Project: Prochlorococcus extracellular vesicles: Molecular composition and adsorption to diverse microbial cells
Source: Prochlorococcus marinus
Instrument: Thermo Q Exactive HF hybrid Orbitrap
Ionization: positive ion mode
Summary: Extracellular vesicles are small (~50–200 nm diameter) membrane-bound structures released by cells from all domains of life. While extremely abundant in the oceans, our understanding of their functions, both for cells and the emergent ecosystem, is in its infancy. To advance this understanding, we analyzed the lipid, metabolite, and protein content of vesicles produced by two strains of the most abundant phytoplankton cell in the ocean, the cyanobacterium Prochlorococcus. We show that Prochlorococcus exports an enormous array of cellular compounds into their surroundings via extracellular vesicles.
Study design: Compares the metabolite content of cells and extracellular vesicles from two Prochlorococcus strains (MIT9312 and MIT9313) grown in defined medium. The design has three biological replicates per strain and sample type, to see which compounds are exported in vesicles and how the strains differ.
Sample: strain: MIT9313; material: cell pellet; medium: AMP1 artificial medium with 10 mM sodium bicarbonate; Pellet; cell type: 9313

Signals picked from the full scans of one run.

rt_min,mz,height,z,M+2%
23.14,610.697,2.0e5,-,-
23.14,342.828,2.0e5,-,-
23.14,392.826,1.9e5,-,-
23.14,694.681,1.9e5,-,-
23.14,472.772,1.8e5,-,-
23.14,262.856,1.7e5,-,-
23.14,462.769,1.6e5,-,-
23.14,630.733,1.5e5,-,-
23.14,270.906,1.4e5,-,-
23.14,286.836,1.3e5,-,-
23.15,260.858,8.2e5,-,-
23.15,382.796,7.7e5,-,-
23.15,444.796,6.7e5,-,-
23.15,406.802,5.4e5,-,-
23.15,466.779,4.0e5,-,-
23.15,326.854,3.5e5,-,-
23.15,340.804,3.4e5,-,-
23.15,220.890,3.3e5,-,-
23.15,364.849,2.9e5,-,-
23.15,310.880,2.9e5,-,-
23.15,256.860,2.9e5,-,-
23.15,420.752,2.8e5,-,-
23.15,528.741,2.3e5,-,-
23.15,566.735,1.9e5,-,-
23.15,422.814,1.8e5,-,-
23.15,562.762,1.8e5,-,-
23.15,504.735,1.7e5,-,-
23.15,224.128,1.7e5,-,-
23.15,544.753,1.6e5,-,-
23.15,276.832,1.6e5,-,-
23.15,408.800,1.6e5,-,-
23.15,460.770,1.5e5,-,-
23.15,728.691,1.5e5,-,-
23.15,528.715,1.2e5,-,-
23.15,508.795,1.2e5,-,-
23.17,390.828,8.0e5,-,-
23.17,360.814,4.4e5,-,-
23.17,608.752,1.5e5,-,-
23.17,180.872,1.3e5,-,-
23.17,482.752,1.2e5,-,-
23.17,314.787,1.2e5,-,-
23.18,218.866,5.0e5,-,-
23.18,268.890,1.7e5,-,-
23.18,380.823,1.6e5,-,-
23.18,362.812,1.3e5,-,-
23.20,340.830,6.3e5,-,-
23.20,102.128,3.6e5,-,-
23.20,274.858,2.8e5,-,-
23.20,300.841,2.5e5,-,-
23.20,422.777,2.0e5,-,-
23.20,356.805,1.8e5,-,-
23.20,325.857,1.7e5,-,-
23.20,95.044,1.5e5,-,-
23.20,163.996,9.4e4,-,-
23.20,177.879,9.1e4,-,-
23.21,152.920,2.5e5,-,-
23.21,121.973,1.4e5,-,-
23.21,102.034,1.2e5,-,-
23.23,161.999,6.4e5,-,-
23.23,203.956,2.7e5,-,-
23.23,219.930,2.5e5,-,-
23.24,118.123,3.4e5,-,-
23.24,234.869,2.0e5,-,-
23.24,148.967,1.4e5,-,-
23.24,282.903,9.1e4,-,-
23.24,130.159,9.0e4,-,-
23.26,230.913,1.8e5,-,-
23.26,164.033,1.4e5,-,-
23.27,136.946,6.4e5,1,21
23.27,122.970,1.6e5,-,-
23.27,136.950,1.4e5,-,-
23.27,179.010,1.3e5,-,-
23.27,286.880,8.9e4,-,-
23.27,252.045,7.5e4,-,-
23.27,246.887,7.1e4,-,-
23.29,111.056,7.9e5,-,-
23.29,100.051,7.1e5,-,-
23.29,133.076,4.9e5,-,-
23.29,111.092,4.8e5,-,-
23.29,145.134,3.4e5,-,-
23.29,148.087,3.1e5,-,-
23.29,139.087,2.9e5,-,-
23.29,99.092,1.9e5,-,-
23.29,178.098,1.7e5,-,-
23.29,158.154,1.7e5,-,-
23.29,153.958,1.4e5,-,-
23.29,151.087,8.7e4,-,-
23.29,123.092,8.5e4,-,-
23.29,187.098,8.2e4,-,-
23.29,189.114,7.6e4,-,-
23.29,162.103,7.4e4,-,-
23.31,152.082,5.1e5,-,-
23.31,137.980,3.9e5,-,-
23.31,123.055,3.7e5,-,-
23.31,163.098,3.7e5,-,-
23.31,108.056,3.1e5,-,-
23.31,134.071,2.7e5,-,-
23.31,202.180,2.3e5,-,-
23.31,138.103,2.3e5,-,-
23.31,126.078,2.1e5,-,-
23.31,150.103,2.1e5,-,-
23.31,164.082,1.7e5,-,-
23.31,137.071,1.4e5,-,-
23.31,113.108,1.1e5,-,-
23.31,162.929,7.0e4,-,-
23.32,131.118,5.0e5,-,-
23.32,391.285,4.0e5,-,-
23.32,165.030,1.7e5,-,-
23.32,243.207,1.7e5,-,-
23.32,195.122,1.6e5,-,-
23.32,114.103,1.5e5,-,-
23.32,242.284,1.4e5,-,-
23.32,181.170,1.2e5,-,-
23.32,150.001,1.2e5,-,-
23.32,146.092,1.1e5,-,-
23.32,104.082,9.9e4,-,-
23.32,304.175,9.8e4,-,-
23.32,266.223,9.2e4,-,-
23.32,139.978,8.2e4,-,-
23.32,228.196,8.1e4,-,-
23.32,180.113,7.8e4,-,-
23.32,144.113,7.6e4,-,-
23.32,91.055,6.8e4,-,-
23.34,87.092,4.8e5,-,-
23.34,225.207,1.3e5,-,-
23.37,137.984,4.1e5,-,-
23.38,124.004,1.6e5,-,-
23.38,123.007,1.3e5,-,-
23.40,175.098,2.7e5,-,-
23.40,96.045,2.0e5,-,-
23.40,156.088,8.0e4,-,-
23.40,191.104,7.8e4,-,-
23.41,177.114,1.1e5,-,-
23.45,196.017,1.5e5,-,-
23.46,448.820,6.7e4,-,-
23.48,332.901,7.4e4,-,-
23.49,498.817,7.8e4,-,-
23.52,154.990,2.6e5,-,-
23.52,128.118,2.2e5,-,-
23.57,432.845,1.1e5,-,-
23.57,260.909,8.4e4,-,-
23.57,382.848,7.1e4,-,-
23.59,366.873,1.5e5,1,35
23.59,234.929,7.3e4,-,-
23.64,416.871,1.1e5,-,-
23.64,276.886,7.9e4,-,-
23.64,235.963,7.4e4,-,-
23.65,300.901,2.3e5,-,-
23.65,268.893,7.9e4,-,-
23.65,302.898,7.2e4,-,-
23.75,350.899,1.8e5,-,-
23.76,288.924,8.6e4,-,-
23.78,284.927,3.7e5,1,28
23.78,384.872,1.1e5,1,43
23.78,139.073,7.5e4,-,-
23.81,138.066,6.3e5,1,-
23.81,123.067,5.7e5,-,-
23.81,142.061,5.5e5,-,-
23.81,86.072,2.3e5,-,-
23.81,260.912,1.3e5,-,-
23.81,154.072,1.2e5,-,-
23.85,128.118,2.4e5,-,-
23.94,176.093,4.8e5,-,-
23.96,218.955,2.6e5,-,-
23.98,285.961,8.4e4,-,-
23.99,244.935,1.7e5,-,-
23.99,220.990,1.7e5,-,-
23.99,368.897,1.4e5,-,-
23.99,202.922,1.2e5,-,-
24.01,289.958,1.1e5,-,-
24.02,219.956,7.8e4,-,-
24.07,219.989,6.1e5,-,-
24.09,304.922,9.8e4,-,-
24.10,261.946,1.8e5,-,-
24.12,239.139,7.2e4,-,-
24.12,370.894,6.9e4,-,-
24.15,318.112,9.7e4,-,-
24.15,150.051,9.1e4,-,-
24.15,112.062,9.0e4,-,-
24.18,100.113,5.7e5,-,-
24.20,223.116,2.8e5,-,-
24.20,302.925,2.2e5,-,-
24.20,169.046,1.3e5,-,-
24.20,220.953,7.7e4,-,-
24.21,303.926,9.5e4,-,-
24.31,128.118,2.2e5,-,-
24.31,152.036,1.9e5,-,-
24.32,345.916,7.0e4,-,-
24.36,270.279,2.0e5,1,-
24.43,193.057,1.1e5,-,-
24.43,319.937,1.1e5,1,-
24.45,208.039,2.5e5,-,-
24.45,303.959,1.3e5,-,-
24.47,152.039,6.7e4,-,-
24.48,212.095,7.8e5,-,-
24.48,236.953,3.2e5,-,-
24.48,82.014,2.6e5,-,-
24.50,178.123,4.6e5,-,-
24.50,221.987,1.8e5,-,-
24.50,250.988,1.6e5,-,-
